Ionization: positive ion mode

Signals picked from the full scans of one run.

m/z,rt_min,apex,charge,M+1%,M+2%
1186.237,3.81,1.7e1,-,-,-
634.051,3.81,6.4e1,-,-,-
1183.259,3.81,3.2e1,1,62,-
1774.391,3.81,2.6e1,-,-,-
1213.167,3.81,1.6e1,-,-,-
629.133,3.81,1.5e1,-,-,-
614.127,3.82,5.3e1,-,-,-
608.601,3.82,4.9e1,-,-,-
635.059,3.82,4.6e1,-,-,-
610.091,3.82,1.2e1,-,-,-
406.163,3.83,7.0e1,-,-,-
680.062,3.83,5.5e1,-,-,-
338.543,3.83,2.3e1,-,-,-
207.061,3.83,1.3e1,-,-,-
582.500,3.84,5.5e1,-,-,-
681.071,3.84,4.4e1,-,-,-
619.104,3.84,4.1e1,-,-,-
724.037,3.85,2.2e1,-,-,-
1193.274,3.85,2.0e1,-,-,-
607.092,3.85,1.7e1,-,-,-
925.131,3.85,1.4e1,-,-,-
157.999,3.86,2.1e1,-,-,-
682.086,3.86,1.6e1,-,-,-
924.144,3.86,1.2e1,-,-,-
408.172,3.86,6.9e1,-,-,-
318.034,3.86,1.4e1,-,-,-
544.032,3.86,1.2e1,-,-,-
158.960,3.87,6.0e1,-,-,-
128.950,3.88,2.7e1,-,-,-
774.222,3.90,1.8e1,-,-,-
1276.204,3.92,7.0e1,-,-,-
633.133,3.92,4.7e1,-,-,-
434.266,3.92,3.2e1,-,-,-
333.040,3.92,2.4e1,-,-,-
613.716,3.93,6.3e1,-,-,-
667.080,3.93,4.3e1,-,-,-
1243.284,3.93,3.4e1,-,-,-
1245.257,3.93,3.1e1,-,-,-
706.078,3.93,1.5e1,-,-,-
1273.199,3.95,3.5e1,-,-,-
754.050,3.96,2.4e1,-,-,-
626.143,3.96,2.2e1,-,-,-
662.048,3.97,2.7e1,-,-,-
332.215,3.97,1.7e1,-,-,-
349.144,3.97,1.2e1,-,-,-
640.264,3.97,4.4e1,2,42,-
758.197,3.97,3.4e1,-,-,-
325.135,3.98,3.5e1,-,-,-
175.147,3.99,6.2e1,-,-,-
627.155,4.00,2.4e1,-,-,-
635.272,4.00,1.4e1,-,-,-
130.969,4.01,3.5e1,-,-,-
442.125,4.02,4.6e1,-,-,-
186.952,4.02,2.2e1,-,-,-
141.959,4.03,3.5e1,-,-,-
371.202,4.03,3.0e1,-,-,-
431.999,4.03,2.1e1,-,-,-
158.001,4.03,2.1e1,-,-,-
130.005,4.04,1.4e1,-,-,-
272.113,4.05,4.3e1,-,-,-
665.073,4.06,4.9e1,-,-,-
603.100,4.06,2.7e1,-,-,-
659.068,4.06,1.9e1,-,-,-
619.061,4.07,5.6e1,-,-,-
310.036,4.07,2.8e1,-,-,-
592.101,4.08,5.6e1,-,-,-
1746.315,4.08,3.6e1,-,-,-
437.988,4.09,6.2e1,-,-,-
1523.260,4.09,2.0e1,-,-,-
434.011,4.10,4.9e1,-,-,-
1521.246,4.10,4.6e1,-,-,-
503.180,4.10,3.3e1,-,-,-
587.122,4.11,4.2e1,-,-,-
1069.114,4.11,3.6e1,-,-,-
664.069,4.11,3.6e1,-,-,-
701.087,4.11,2.5e1,-,-,-
422.059,4.11,1.3e1,-,-,-
1404.210,4.12,2.2e1,-,-,-
353.048,4.14,1.3e1,-,-,-
787.169,4.16,4.9e1,-,-,-
811.120,4.16,1.9e1,-,-,-
157.997,4.19,2.4e1,-,-,-
128.951,4.19,3.1e1,-,-,-
337.061,4.19,3.1e1,-,-,-
636.183,4.19,2.4e1,-,-,-
744.103,4.19,1.2e1,-,-,-
375.129,4.20,3.6e1,-,-,-
643.140,4.20,1.7e1,-,-,-
177.114,4.22,1.8e1,-,-,-
634.218,4.23,3.5e1,-,-,-
598.157,4.23,2.6e1,-,-,-
177.055,4.23,1.9e1,-,-,-
664.052,4.23,1.4e1,-,-,-
141.958,4.24,3.2e1,-,-,-
112.016,4.25,1.2e1,-,-,-
237.190,4.25,6.5e1,-,-,-
801.225,4.25,6.2e1,-,-,-
111.018,4.25,2.7e1,-,-,-
130.009,4.26,1.4e1,-,-,-
362.102,4.26,1.3e1,-,-,-
186.959,4.27,2.2e1,-,-,-
111.981,4.27,1.2e1,-,-,-
618.139,4.28,3.1e1,-,-,-
595.510,4.30,6.1e1,-,-,-
597.725,4.30,5.4e1,-,-,-
945.646,4.30,1.5e1,-,-,-
1836.357,4.30,5.7e1,1,121,77
594.117,4.30,4.1e1,-,-,-
1191.321,4.30,2.4e1,-,-,-
651.084,4.31,5.0e1,-,-,-
647.066,4.31,1.5e1,-,-,-
650.081,4.32,6.9e1,-,-,-
619.127,4.32,3.7e1,-,-,-
279.164,4.32,2.9e1,-,-,-
529.036,4.33,3.2e1,-,-,-
111.015,4.34,1.6e1,-,-,-
535.140,4.36,4.9e1,-,-,-
111.019,4.36,2.9e1,-,-,-
128.952,4.36,3.4e1,-,-,-
581.154,4.36,2.3e1,-,-,-
609.279,4.36,2.3e1,-,-,-
130.007,4.36,1.5e1,-,-,-
115.968,4.36,1.2e1,-,-,-
611.147,4.37,5.4e1,-,-,-
679.320,4.38,1.2e1,-,-,-
433.114,4.40,4.4e1,-,-,-
810.109,4.40,4.1e1,-,-,-
1021.218,4.40,2.0e1,-,-,-
773.189,4.41,3.7e1,-,-,-
772.203,4.41,1.8e1,-,-,-
1464.259,4.42,3.4e1,-,-,-
651.608,4.42,1.8e1,2,98,-
1874.475,4.43,5.9e1,-,-,-
801.176,4.43,5.5e1,1,43,-
1304.248,4.43,5.1e1,1,84,-
1271.314,4.43,4.3e1,-,-,-
1465.291,4.43,3.7e1,-,-,-
1251.339,4.43,2.4e1,-,-,-
792.176,4.43,1.8e1,-,-,-
841.107,4.44,3.8e1,-,-,-
657.153,4.44,2.9e1,-,-,-
340.047,4.44,2.7e1,-,-,-
1926.415,4.44,1.7e1,-,-,-
680.081,4.45,5.1e1,-,-,-
663.124,4.45,4.0e1,-,-,-
629.484,4.45,3.6e1,-,-,-
580.165,4.45,3.3e1,-,-,-
559.048,4.45,2.7e1,-,-,-
219.099,4.45,2.5e1,-,-,-
786.192,4.46,3.3e1,-,-,-
804.417,4.47,3.1e1,-,-,-
737.403,4.49,5.7e1,-,-,-
186.955,4.49,1.9e1,-,-,-
496.203,4.50,3.7e1,-,-,-
611.152,4.51,5.8e1,-,-,-
111.022,4.51,2.5e1,-,-,-
155.033,4.51,1.9e1,-,-,-
158.004,4.52,3.1e1,-,-,-
102.091,4.52,1.4e1,-,-,-
788.210,4.52,4.2e1,-,-,-
609.146,4.53,5.9e1,-,-,-
627.182,4.53,4.8e1,-,-,-
332.210,4.53,4.4e1,-,-,-
699.128,4.54,5.6e1,1,42,91
668.119,4.54,2.9e1,-,-,-
777.074,4.55,6.6e1,-,-,-
685.832,4.55,2.2e1,-,-,-
731.124,4.55,1.8e1,-,-,-
141.958,4.56,3.5e1,-,-,-
435.128,4.57,5.8e1,-,-,-
182.975,4.57,1.2e1,-,-,-
415.102,4.58,4.5e1,-,-,-
147.039,4.58,1.4e1,-,-,-
810.103,4.59,5.9e1,-,-,-
102.014,4.59,1.3e1,-,-,-
773.181,4.60,1.4e1,-,-,-
363.135,4.61,5.3e1,-,-,-
785.176,4.61,5.2e1,-,-,-
128.952,4.61,4.4e1,-,-,-
461.766,4.61,3.1e1,-,-,-
841.127,4.61,2.9e1,-,-,-
801.170,4.61,2.7e1,-,-,-
342.210,4.62,4.5e1,-,-,-
158.001,4.62,2.9e1,-,-,-
348.162,4.62,2.0e1,-,-,-
163.131,4.63,5.8e1,-,-,-
356.230,4.63,4.4e1,-,-,-
591.152,4.63,3.3e1,-,-,-
611.153,4.63,3.1e1,-,-,-
115.966,4.63,1.4e1,-,-,-
611.161,4.64,3.6e1,-,-,-
186.954,4.64,2.3e1,-,-,-
112.019,4.64,1.3e1,-,-,-
1307.305,4.65,2.8e1,-,-,-
763.103,4.66,6.4e1,1,58,-
668.694,4.66,2.1e1,-,-,-
102.089,4.66,1.2e1,-,-,-
593.142,4.67,6.6e1,-,-,-
505.199,4.67,4.6e1,-,-,-
543.173,4.67,4.6e1,-,-,-
137.060,4.67,4.4e1,-,-,-
331.082,4.67,2.7e1,-,-,-
766.106,4.67,2.2e1,-,-,-
684.145,4.67,2.2e1,-,-,-
654.136,4.67,2.0e1,-,-,-
566.151,4.68,1.2e1,-,-,-
578.162,4.69,2.1e1,-,-,-
128.950,4.69,3.7e1,-,-,-
565.158,4.69,2.2e1,-,-,-
469.177,4.72,1.7e1,-,-,-
569.198,4.73,1.6e1,-,-,-
130.966,4.74,4.4e1,-,-,-
757.197,4.74,4.0e1,-,-,-
448.097,4.74,6.0e1,-,-,-
832.227,4.74,2.0e1,-,-,-
316.044,4.74,1.5e1,-,-,-
831.238,4.75,4.4e1,-,-,-
186.956,4.75,2.5e1,-,-,-
699.368,4.75,1.4e1,-,-,-
340.082,4.76,3.0e1,-,-,-
452.110,4.76,1.6e1,-,-,-
130.008,4.76,1.3e1,-,-,-
344.253,4.77,3.7e1,-,-,-
801.224,4.79,7.0e1,-,-,-
793.191,4.80,1.9e1,-,-,-
130.966,4.80,4.5e1,-,-,-
111.988,4.80,1.5e1,-,-,-
624.277,4.82,2.5e1,-,-,-
112.017,4.82,1.5e1,-,-,-
565.158,4.82,1.4e1,-,-,-
207.065,4.83,5.4e1,-,-,-
759.022,4.83,1.7e1,-,-,-
758.689,4.84,3.0e1,-,-,-
112.962,4.84,1.3e1,-,-,-
854.126,4.85,6.2e1,-,-,-
757.182,4.85,4.1e1,1,64,-
115.967,4.85,1.3e1,-,-,-
428.062,4.85,3.9e1,-,-,-
859.114,4.85,1.4e1,-,-,-
823.202,4.86,6.1e1,-,-,-
147.044,4.86,4.9e1,-,-,-
815.187,4.86,3.6e1,-,-,-
429.073,4.86,2.1e1,-,-,-
1571.405,4.87,5.7e1,-,-,-
331.081,4.87,5.1e1,-,-,-
813.158,4.87,4.5e1,-,-,-
1624.331,4.87,3.5e1,1,111,-
795.119,4.87,3.3e1,-,-,-
1573.416,4.88,2.7e1,-,-,-
1511.373,4.88,2.3e1,-,-,-
1541.389,4.89,6.1e1,1,88,-
1594.309,4.89,5.4e1,-,-,-
493.132,4.89,4.7e1,-,-,-
797.662,4.89,3.7e1,-,-,-
1565.345,4.89,3.2e1,-,-,-
1596.317,4.89,3.0e1,1,77,-
786.184,4.89,2.3e1,-,-,-
1512.401,4.89,1.5e1,-,-,-
596.166,4.89,1.3e1,-,-,-
770.193,4.90,6.6e1,-,-,-
413.067,4.90,3.9e1,2,44,-
798.148,4.90,3.8e1,-,-,-
624.275,4.90,3.4e1,-,-,-
186.956,4.90,2.3e1,-,-,-
785.191,4.91,3.0e1,-,-,-
414.057,4.91,2.0e1,-,-,-
625.170,4.92,5.9e1,-,-,-
348.080,4.92,4.5e1,-,-,-
510.135,4.92,2.3e1,-,-,-
102.011,4.92,1.6e1,-,-,-
247.131,4.93,1.4e1,-,-,-
175.148,4.94,5.4e1,-,-,-
111.982,4.94,1.3e1,-,-,-
595.153,4.95,5.0e1,-,-,-
130.964,4.95,4.2e1,-,-,-
607.166,4.95,2.2e1,-,-,-
100.508,4.95,1.3e1,-,-,-
156.971,4.96,1.3e1,-,-,-
804.235,4.96,1.3e1,-,-,-
207.068,4.96,6.0e1,-,-,-
314.275,4.96,2.4e1,-,-,-
393.214,4.96,1.5e1,-,-,-
219.100,4.97,2.3e1,-,-,-
182.187,4.98,6.6e1,-,-,-
355.113,4.98,5.1e1,-,-,-
495.133,4.98,3.9e1,-,-,-
128.953,4.98,3.9e1,-,-,-
186.952,4.98,2.7e1,-,-,-
787.190,4.98,2.2e1,-,-,-
319.045,4.98,1.3e1,-,-,-
158.002,4.99,2.4e1,-,-,-
186.957,5.00,2.6e1,-,-,-
130.006,5.00,1.8e1,-,-,-
130.969,5.01,4.4e1,-,-,-
595.162,5.01,6.3e1,-,-,-
819.724,5.02,1.4e1,-,-,-
189.090,5.03,3.9e1,-,-,-
693.111,5.04,2.4e1,-,-,-
734.127,5.04,2.3e1,-,-,-
1331.271,5.04,1.9e1,-,-,-
641.577,5.04,1.8e1,-,-,-
820.045,5.04,1.6e1,-,-,-
742.179,5.04,1.1e1,-,-,-
642.201,5.05,7.0e1,-,-,-
701.161,5.05,5.5e1,1,35,-
237.109,5.06,1.8e1,-,-,-
311.125,5.07,1.2e1,-,-,-
331.082,5.07,3.8e1,-,-,-
115.962,5.07,1.3e1,-,-,-
186.954,5.12,2.8e1,-,-,-
838.726,5.12,2.0e1,-,-,-
755.152,5.13,2.7e1,-,-,-
552.246,5.13,2.1e1,-,-,-
743.206,5.14,5.7e1,-,-,-
133.103,5.14,3.2e1,-,-,-
351.069,5.15,5.5e1,-,-,-
416.262,5.15,1.7e1,-,-,-
191.140,5.16,5.4e1,-,-,-
110.019,5.17,1.8e1,-,-,-
641.192,5.18,2.2e1,-,-,-
800.163,5.19,6.6e1,-,-,-
111.019,5.19,5.7e1,-,-,-
111.984,5.19,1.8e1,-,-,-
102.090,5.19,1.5e1,-,-,-
655.170,5.21,4.2e1,-,-,-
158.003,5.22,3.4e1,-,-,-
111.981,5.23,1.8e1,-,-,-
112.017,5.24,2.1e1,-,-,-
186.960,5.25,2.6e1,-,-,-
355.094,5.25,2.2e1,-,-,-
123.041,5.26,2.4e1,-,-,-
891.165,5.27,5.8e1,1,53,-
874.157,5.27,1.2e1,-,-,-
130.007,5.28,1.2e1,-,-,-
592.047,5.29,6.2e1,-,-,-
1351.288,5.29,4.5e1,-,-,-
550.241,5.29,1.4e1,-,-,-
1040.176,5.30,4.5e1,1,72,-
831.191,5.30,2.1e1,-,-,-
1242.334,5.30,1.3e1,-,-,-
493.658,5.31,4.3e1,-,-,-
522.241,5.31,2.4e1,-,-,-
984.243,5.31,2.2e1,-,-,-
999.224,5.31,2.1e1,-,-,-
631.097,5.31,1.5e1,-,-,-
525.116,5.32,5.9e1,-,-,-
1009.207,5.32,4.1e1,1,60,-
1017.245,5.32,3.7e1,-,-,-
509.126,5.32,3.5e1,-,-,-
590.073,5.32,2.9e1,-,-,-
330.065,5.32,2.9e1,-,-,-
956.241,5.33,5.2e1,-,-,-
757.182,5.33,4.1e1,1,52,-
1037.151,5.33,1.3e1,-,-,-
1008.168,5.34,2.6e1,-,-,-
639.156,5.34,1.6e1,-,-,-
191.141,5.35,3.2e1,-,-,-
133.101,5.36,2.9e1,-,-,-
111.979,5.36,1.2e1,-,-,-
149.129,5.37,2.0e1,-,-,-
801.219,5.38,3.0e1,-,-,-
195.137,5.38,3.0e1,-,-,-
169.978,5.38,1.6e1,-,-,-
839.304,5.39,1.5e1,-,-,-
625.176,5.39,1.2e1,-,-,-
130.966,5.40,5.3e1,-,-,-
100.508,5.40,1.3e1,-,-,-
141.960,5.41,4.6e1,-,-,-
115.964,5.41,1.5e1,-,-,-
715.184,5.41,1.3e1,-,-,-
449.107,5.42,3.8e1,-,-,-
112.016,5.44,2.3e1,-,-,-
111.983,5.45,1.7e1,-,-,-
491.109,5.48,4.8e1,-,-,-
741.192,5.48,2.0e1,-,-,-
508.079,5.49,1.2e1,-,-,-
509.126,5.50,2.6e1,-,-,-
175.146,5.51,2.7e1,-,-,-
171.989,5.52,1.2e1,-,-,-
746.191,5.53,5.4e1,-,-,-
588.075,5.53,1.7e1,-,-,-
516.146,5.54,4.9e1,1,48,-
771.196,5.54,4.5e1,-,-,-
110.016,5.54,1.8e1,-,-,-
775.173,5.54,1.5e1,-,-,-
721.217,5.55,6.7e1,-,-,-
671.186,5.55,5.5e1,1,46,-
754.244,5.56,6.8e1,1,58,-
721.205,5.56,6.4e1,-,-,-
759.199,5.56,4.3e1,-,-,-
673.206,5.56,1.2e1,-,-,-
836.272,5.57,3.4e1,-,-,-
511.188,5.57,1.2e1,-,-,-
141.961,5.58,4.6e1,-,-,-
157.998,5.58,2.3e1,-,-,-
271.194,5.60,1.5e1,-,-,-
130.010,5.61,1.9e1,-,-,-
497.205,5.61,1.7e1,-,-,-
115.963,5.63,1.5e1,-,-,-
159.972,5.64,1.2e1,-,-,-
